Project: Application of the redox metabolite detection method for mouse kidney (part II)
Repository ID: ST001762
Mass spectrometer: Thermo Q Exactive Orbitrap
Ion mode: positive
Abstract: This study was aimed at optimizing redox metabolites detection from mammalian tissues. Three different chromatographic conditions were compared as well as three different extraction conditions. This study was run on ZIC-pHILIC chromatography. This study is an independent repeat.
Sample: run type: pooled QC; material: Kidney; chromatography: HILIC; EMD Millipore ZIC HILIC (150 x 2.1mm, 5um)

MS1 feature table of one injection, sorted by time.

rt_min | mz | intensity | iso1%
10.62 | 305.949 | 1.2e5 | -
10.62 | 444.960 | 6.5e4 | -
10.62 | 299.932 | 5.4e4 | -
10.62 | 271.105 | 5.3e4 | -
10.62 | 423.900 | 5.0e4 | -
10.62 | 198.905 | 4.9e4 | -
10.62 | 295.960 | 4.3e4 | -
10.62 | 383.399 | 4.1e4 | -
10.62 | 352.114 | 3.9e4 | -
10.62 | 117.102 | 3.6e4 | -
10.62 | 116.053 | 3.0e4 | -
10.66 | 243.026 | 9.9e4 | -
10.66 | 263.123 | 9.5e4 | -
10.66 | 321.952 | 8.4e4 | -
10.66 | 253.118 | 6.6e4 | -
10.66 | 336.056 | 5.9e4 | -
10.66 | 195.968 | 5.7e4 | -
10.66 | 272.160 | 4.8e4 | -
10.66 | 170.129 | 4.7e4 | -
10.66 | 325.160 | 4.2e4 | -
10.66 | 343.933 | 4.2e4 | -
10.66 | 408.272 | 4.0e4 | -
10.66 | 217.950 | 4.0e4 | -
10.66 | 229.199 | 4.0e4 | -
10.66 | 136.105 | 3.9e4 | -
10.66 | 131.162 | 3.6e4 | -
10.66 | 611.185 | 3.6e4 | -
10.66 | 143.040 | 3.6e4 | -
10.66 | 340.248 | 3.4e4 | -
10.66 | 297.058 | 3.4e4 | -
10.66 | 153.127 | 3.3e4 | -
10.69 | 262.906 | 1.5e5 | -
10.69 | 283.019 | 1.0e5 | -
10.69 | 335.073 | 9.4e4 | -
10.69 | 177.958 | 8.2e4 | -
10.69 | 244.190 | 5.0e4 | -
10.69 | 203.006 | 4.9e4 | -
10.69 | 290.171 | 4.9e4 | -
10.69 | 176.924 | 4.9e4 | -
10.69 | 254.175 | 4.5e4 | -
10.69 | 267.134 | 4.4e4 | -
10.69 | 230.140 | 4.1e4 | -
10.69 | 275.934 | 4.0e4 | -
10.69 | 233.174 | 4.0e4 | -
10.69 | 265.179 | 3.8e4 | -
10.69 | 158.922 | 3.7e4 | -
10.69 | 230.175 | 3.4e4 | -
10.69 | 186.912 | 3.4e4 | -
10.69 | 448.290 | 3.3e4 | -
10.73 | 631.150 | 2.4e5 | 27
10.73 | 300.891 | 1.0e5 | -
10.73 | 333.176 | 1.0e5 | -
10.73 | 218.984 | 6.5e4 | -
10.73 | 653.132 | 6.3e4 | -
10.73 | 208.191 | 5.6e4 | -
10.73 | 240.925 | 5.6e4 | -
10.73 | 136.931 | 5.4e4 | -
10.73 | 380.858 | 5.4e4 | -
10.73 | 176.961 | 5.2e4 | -
10.73 | 263.052 | 5.0e4 | -
10.73 | 238.180 | 4.8e4 | -
10.73 | 191.111 | 4.1e4 | -
10.73 | 182.190 | 3.6e4 | -
10.73 | 128.071 | 3.5e4 | -
10.73 | 194.154 | 3.0e4 | -
10.77 | 268.102 | 2.0e5 | -
10.77 | 304.150 | 6.4e4 | -
10.77 | 304.186 | 6.2e4 | -
10.77 | 436.953 | 5.3e4 | -
10.77 | 176.103 | 4.3e4 | -
10.77 | 300.037 | 4.2e4 | -
10.77 | 576.410 | 3.3e4 | -
10.80 | 223.074 | 2.0e5 | -
10.80 | 259.113 | 1.5e5 | -
10.80 | 162.112 | 1.3e5 | -
10.80 | 372.952 | 1.2e5 | -
10.80 | 289.175 | 1.2e5 | -
10.80 | 522.203 | 1.0e5 | -
10.80 | 312.116 | 8.4e4 | -
10.80 | 316.994 | 7.7e4 | -
10.80 | 323.011 | 6.9e4 | -
10.80 | 394.012 | 6.2e4 | -
10.80 | 297.144 | 5.6e4 | -
10.80 | 232.169 | 3.4e4 | -
10.84 | 260.160 | 3.1e5 | -
10.84 | 274.176 | 2.9e5 | -
10.84 | 324.059 | 2.7e5 | -
10.84 | 233.149 | 2.3e5 | -
10.84 | 527.159 | 1.6e5 | -
10.84 | 561.193 | 1.5e5 | -
10.84 | 338.976 | 1.1e5 | -
10.84 | 313.029 | 9.6e4 | -
10.84 | 377.113 | 9.5e4 | -
10.84 | 189.123 | 5.8e4 | -
10.84 | 525.016 | 5.4e4 | -
10.84 | 464.912 | 5.0e4 | -
10.84 | 322.999 | 4.9e4 | -
10.84 | 285.200 | 4.8e4 | -
10.84 | 278.054 | 4.8e4 | -
10.84 | 428.947 | 3.9e4 | -
10.84 | 302.071 | 3.9e4 | -
10.84 | 222.112 | 3.6e4 | -
10.84 | 366.935 | 3.4e4 | -
10.84 | 278.269 | 3.3e4 | -
10.84 | 192.138 | 3.1e4 | -
10.84 | 442.930 | 2.9e4 | -
10.87 | 257.089 | 3.0e5 | -
10.87 | 231.011 | 2.8e5 | -
10.87 | 275.171 | 1.7e5 | -
10.87 | 261.121 | 1.3e5 | -
10.87 | 226.128 | 1.2e5 | -
10.87 | 307.026 | 1.2e5 | -
10.87 | 219.005 | 1.1e5 | -
10.87 | 273.037 | 1.1e5 | -
10.87 | 237.016 | 1.0e5 | -
10.87 | 346.041 | 9.7e4 | -
10.87 | 469.050 | 9.6e4 | -
10.87 | 399.081 | 9.3e4 | -
10.87 | 482.997 | 9.2e4 | -
10.87 | 246.985 | 8.5e4 | -
10.87 | 338.341 | 8.0e4 | -
10.87 | 300.074 | 7.1e4 | -
10.87 | 414.971 | 7.0e4 | -
10.87 | 308.127 | 7.0e4 | -
10.87 | 237.028 | 6.1e4 | -
10.87 | 262.050 | 5.8e4 | -
10.87 | 279.071 | 5.7e4 | -
10.87 | 301.016 | 5.5e4 | -
10.87 | 348.140 | 4.6e4 | -
10.87 | 116.071 | 4.5e4 | -
10.87 | 436.933 | 4.4e4 | -
10.87 | 288.196 | 4.4e4 | -
10.87 | 116.053 | 4.2e4 | -
10.87 | 261.144 | 3.7e4 | -
10.87 | 112.051 | 3.4e4 | -
10.87 | 394.934 | 3.3e4 | -
10.91 | 219.026 | 2.5e5 | -
10.91 | 260.044 | 2.1e5 | -
10.91 | 244.079 | 1.6e5 | -
10.91 | 226.055 | 1.3e5 | -
10.91 | 557.122 | 1.2e5 | -
10.91 | 453.198 | 1.0e5 | -
10.91 | 244.066 | 9.3e4 | -
10.91 | 281.029 | 9.1e4 | -
10.91 | 427.040 | 8.6e4 | -
10.91 | 268.967 | 7.1e4 | -
10.91 | 449.021 | 6.1e4 | -
10.91 | 273.144 | 5.5e4 | -
10.91 | 234.185 | 4.8e4 | -
10.91 | 232.043 | 4.5e4 | -
10.91 | 178.035 | 4.1e4 | -
10.91 | 127.112 | 3.9e4 | -
10.91 | 115.075 | 3.6e4 | -
10.91 | 223.063 | 3.4e4 | -
10.95 | 258.144 | 3.1e5 | -
10.95 | 411.114 | 1.9e5 | -
10.95 | 257.124 | 1.3e5 | -
10.95 | 274.975 | 1.1e5 | -
10.95 | 246.145 | 1.0e5 | -
10.95 | 243.032 | 6.8e4 | -
10.95 | 144.065 | 6.4e4 | -
10.95 | 948.213 | 4.7e4 | -
10.95 | 280.992 | 4.5e4 | -
10.95 | 315.095 | 4.1e4 | -
10.98 | 589.045 | 2.3e5 | 17
10.98 | 422.036 | 2.1e5 | -
10.98 | 181.008 | 1.8e5 | -
10.98 | 611.026 | 1.4e5 | -
10.98 | 259.010 | 1.3e5 | -
10.98 | 562.155 | 9.7e4 | -
10.98 | 529.971 | 9.2e4 | -
10.98 | 147.113 | 7.5e4 | -
10.98 | 948.466 | 6.2e4 | -
10.98 | 654.061 | 6.0e4 | -
10.98 | 368.122 | 5.9e4 | -
10.98 | 408.974 | 3.9e4 | -
10.98 | 179.064 | 3.5e4 | -
11.02 | 508.003 | 1.6e5 | -
11.02 | 253.118 | 1.1e5 | -
11.02 | 506.099 | 1.1e5 | -
11.02 | 424.041 | 9.4e4 | -
11.02 | 304.161 | 6.6e4 | -
11.02 | 294.227 | 5.4e4 | -
11.02 | 192.167 | 4.8e4 | -
11.02 | 395.025 | 4.5e4 | -
11.02 | 309.984 | 4.5e4 | -
11.06 | 271.140 | 4.9e4 | -
11.06 | 170.129 | 4.5e4 | -
11.06 | 185.990 | 2.7e4 | -
11.09 | 106.086 | 4.4e4 | -
11.09 | 167.154 | 3.9e4 | -
11.09 | 415.042 | 3.9e4 | -
11.09 | 74.098 | 3.0e4 | -
11.13 | 159.149 | 5.1e4 | -
11.13 | 117.959 | 3.1e4 | -
11.16 | 104.103 | 1.5e5 | -
11.16 | 402.077 | 9.5e4 | -
11.16 | 220.925 | 9.4e4 | -
11.16 | 90.091 | 8.7e4 | -
11.16 | 305.182 | 8.5e4 | -
11.16 | 506.006 | 6.4e4 | -
11.16 | 288.155 | 5.8e4 | -
11.16 | 442.042 | 5.7e4 | -
11.16 | 402.021 | 5.5e4 | -
11.16 | 117.091 | 4.2e4 | -
11.16 | 156.102 | 4.1e4 | -
11.16 | 538.083 | 3.9e4 | -
11.16 | 131.162 | 2.9e4 | -
11.16 | 174.112 | 2.9e4 | -
11.20 | 291.129 | 3.0e5 | -
11.20 | 277.150 | 2.3e5 | -
11.20 | 152.056 | 2.0e5 | -
11.20 | 408.029 | 1.5e5 | -
11.20 | 403.171 | 1.1e5 | -
11.20 | 247.166 | 8.1e4 | -
11.20 | 290.145 | 8.0e4 | -
11.20 | 405.161 | 6.3e4 | -
11.20 | 489.398 | 5.6e4 | -
11.20 | 464.025 | 5.6e4 | -
11.20 | 430.011 | 5.4e4 | -
11.20 | 443.038 | 5.3e4 | -
11.20 | 160.120 | 5.2e4 | -
11.20 | 211.169 | 4.3e4 | -
11.20 | 195.968 | 4.1e4 | -
11.20 | 332.005 | 3.5e4 | -
11.20 | 201.973 | 3.5e4 | -
11.20 | 285.200 | 3.3e4 | -
11.24 | 766.064 | 1.1e5 | -
11.24 | 348.140 | 8.8e4 | -
11.24 | 347.167 | 6.0e4 | -
11.24 | 98.984 | 4.6e4 | -
11.24 | 288.195 | 4.3e4 | -
11.24 | 174.992 | 4.0e4 | -
11.24 | 136.931 | 3.9e4 | -
11.24 | 153.127 | 3.6e4 | -
11.24 | 236.113 | 3.4e4 | -
11.24 | 203.007 | 3.2e4 | -
11.24 | 183.102 | 3.0e4 | -
11.27 | 130.086 | 5.6e4 | -
11.27 | 225.016 | 4.6e4 | -
11.27 | 170.129 | 4.1e4 | -
11.27 | 457.158 | 4.0e4 | -
11.31 | 132.077 | 2.1e5 | -
11.31 | 261.155 | 1.1e5 | -
11.31 | 104.078 | 9.4e4 | -
11.31 | 283.018 | 9.1e4 | -
11.31 | 320.108 | 7.8e4 | -
11.31 | 124.059 | 5.7e4 | -
11.31 | 243.026 | 4.2e4 | -
11.31 | 252.123 | 2.9e4 | -
11.35 | 205.118 | 2.8e5 | -
11.35 | 164.930 | 1.7e5 | -
11.35 | 471.059 | 1.6e5 | -
11.35 | 162.112 | 1.1e5 | -
11.35 | 321.066 | 7.9e4 | -
11.35 | 504.997 | 7.7e4 | -
11.35 | 187.000 | 7.3e4 | -
11.35 | 385.208 | 5.4e4 | -
11.35 | 230.175 | 4.3e4 | -
11.35 | 332.999 | 4.3e4 | -
11.35 | 177.148 | 4.2e4 | -
11.35 | 148.114 | 4.1e4 | -
11.35 | 89.060 | 3.8e4 | -
11.38 | 250.051 | 2.0e5 | -
11.38 | 105.104 | 1.6e5 | -
11.38 | 370.073 | 1.1e5 | -
11.38 | 152.071 | 8.2e4 | -
11.38 | 104.102 | 7.1e4 | -
11.38 | 365.105 | 6.9e4 | -
11.38 | 104.114 | 6.1e4 | -
11.38 | 294.227 | 5.8e4 | -
11.38 | 229.199 | 5.2e4 | -
11.38 | 116.107 | 5.2e4 | -
11.38 | 493.041 | 5.0e4 | -
11.38 | 223.063 | 5.0e4 | -
11.38 | 372.066 | 4.9e4 | -
11.38 | 179.064 | 4.7e4 | -
11.38 | 250.188 | 4.7e4 | -
11.38 | 103.956 | 4.3e4 | -
11.38 | 188.129 | 4.3e4 | -
11.38 | 147.080 | 4.0e4 | -
11.38 | 256.175 | 3.8e4 | -
11.38 | 191.111 | 3.7e4 | -
11.38 | 322.295 | 3.7e4 | -
11.38 | 116.053 | 3.7e4 | -
11.38 | 131.118 | 3.5e4 | -
11.38 | 177.055 | 3.4e4 | -
11.38 | 169.086 | 3.4e4 | -
11.38 | 465.377 | 3.3e4 | -
11.38 | 400.979 | 3.3e4 | -
11.38 | 174.112 | 2.8e4 | -
11.38 | 237.170 | 2.7e4 | -
11.42 | 104.111 | 3.0e5 | -
11.42 | 145.097 | 1.5e5 | -
11.42 | 182.084 | 1.1e5 | -
11.42 | 128.071 | 1.1e5 | -
11.42 | 309.020 | 9.9e4 | -
11.42 | 198.905 | 9.5e4 | -
11.42 | 104.079 | 8.4e4 | -
11.42 | 322.047 | 7.3e4 | -
11.42 | 141.051 | 6.6e4 | -
11.42 | 485.141 | 6.4e4 | -
11.42 | 306.070 | 5.4e4 | -
11.42 | 176.924 | 5.3e4 | -
11.42 | 115.075 | 5.0e4 | -
11.42 | 217.950 | 4.5e4 | -
11.42 | 303.003 | 4.4e4 | -
11.42 | 117.091 | 4.2e4 | -
11.42 | 115.095 | 3.9e4 | -
11.42 | 199.123 | 3.9e4 | -
11.42 | 194.154 | 3.0e4 | -
11.45 | 287.037 | 2.5e5 | -
11.45 | 104.135 | 8.3e4 | -
11.45 | 321.051 | 7.7e4 | -
11.45 | 343.033 | 7.7e4 | -
11.45 | 233.124 | 6.7e4 | -
11.45 | 385.015 | 6.0e4 | -
11.45 | 104.098 | 4.9e4 | -
11.45 | 263.087 | 4.7e4 | -
11.45 | 294.206 | 4.6e4 | -
11.45 | 415.042 | 4.4e4 | -
11.45 | 229.235 | 4.3e4 | -
11.45 | 158.913 | 3.9e4 | -
11.45 | 299.031 | 3.9e4 | -
11.45 | 324.899 | 3.6e4 | -
11.45 | 532.384 | 3.5e4 | -
11.45 | 225.196 | 3.5e4 | -
11.45 | 233.967 | 3.4e4 | -
11.45 | 100.039 | 3.4e4 | -
11.45 | 201.973 | 2.9e4 | -
11.49 | 104.111 | 2.1e5 | -
11.49 | 333.084 | 1.2e5 | -
11.49 | 186.912 | 6.4e4 | -
11.49 | 634.112 | 5.7e4 | -
11.49 | 281.030 | 5.1e4 | -
11.49 | 156.138 | 4.6e4 | -
11.49 | 120.972 | 4.4e4 | -
11.49 | 136.105 | 4.2e4 | -
11.49 | 153.127 | 4.2e4 | -
11.49 | 73.065 | 3.9e4 | -
11.49 | 136.931 | 3.6e4 | -
11.49 | 109.101 | 3.4e4 | -
11.53 | 192.050 | 9.9e4 | -
11.53 | 292.114 | 9.3e4 | -
11.53 | 405.127 | 4.3e4 | -
11.53 | 180.102 | 4.1e4 | -
11.53 | 203.006 | 3.9e4 | -
11.53 | 160.181 | 3.9e4 | -
11.53 | 572.488 | 3.5e4 | -
11.53 | 129.091 | 3.3e4 | -
11.53 | 147.113 | 3.2e4 | -
11.56 | 261.037 | 8.3e4 | -
11.56 | 355.019 | 6.1e4 | -
11.56 | 104.112 | 6.1e4 | -
11.56 | 287.134 | 4.6e4 | -
11.56 | 464.144 | 4.2e4 | -
11.56 | 175.119 | 4.1e4 | -
11.56 | 305.145 | 3.9e4 | -
11.56 | 100.024 | 3.5e4 | -
11.56 | 223.063 | 3.0e4 | -
11.56 | 131.118 | 3.0e4 | -
11.60 | 191.103 | 7.9e4 | -
11.60 | 262.139 | 7.7e4 | -
11.60 | 545.460 | 4.9e4 | -
11.60 | 115.123 | 4.6e4 | -
11.60 | 372.066 | 4.4e4 | -
11.60 | 177.148 | 4.4e4 | -
11.60 | 214.032 | 4.1e4 | -
11.60 | 197.154 | 4.0e4 | -
11.60 | 238.898 | 3.7e4 | -
11.60 | 265.179 | 3.7e4 | -
11.60 | 198.001 | 3.6e4 | -
11.60 | 218.895 | 3.1e4 | -
11.60 | 220.919 | 3.1e4 | -
11.60 | 437.345 | 3.0e4 | -
11.64 | 246.922 | 3.8e4 | -
11.64 | 116.002 | 3.7e4 | -
11.64 | 576.410 | 3.6e4 | -
11.64 | 195.968 | 3.6e4 | -
11.64 | 185.154 | 3.4e4 | -
11.67 | 290.145 | 4.7e4 | -
11.67 | 127.075 | 4.0e4 | -
11.67 | 89.060 | 3.7e4 | -
11.67 | 180.159 | 3.4e4 | -
11.67 | 140.959 | 3.2e4 | -
11.67 | 196.941 | 3.0e4 | -
11.67 | 262.907 | 2.7e4 | -
11.67 | 284.149 | 2.7e4 | -
11.71 | 156.948 | 9.1e4 | -
11.71 | 132.102 | 8.8e4 | -
11.71 | 323.145 | 7.7e4 | -
11.71 | 230.916 | 5.1e4 | -
11.71 | 190.924 | 4.0e4 | -
11.71 | 212.164 | 3.9e4 | -
11.71 | 374.063 | 3.8e4 | -
11.71 | 141.139 | 3.5e4 | -
11.71 | 183.138 | 3.5e4 | -
11.71 | 118.068 | 3.4e4 | -
11.71 | 260.880 | 2.7e4 | -
11.75 | 304.161 | 4.8e4 | -
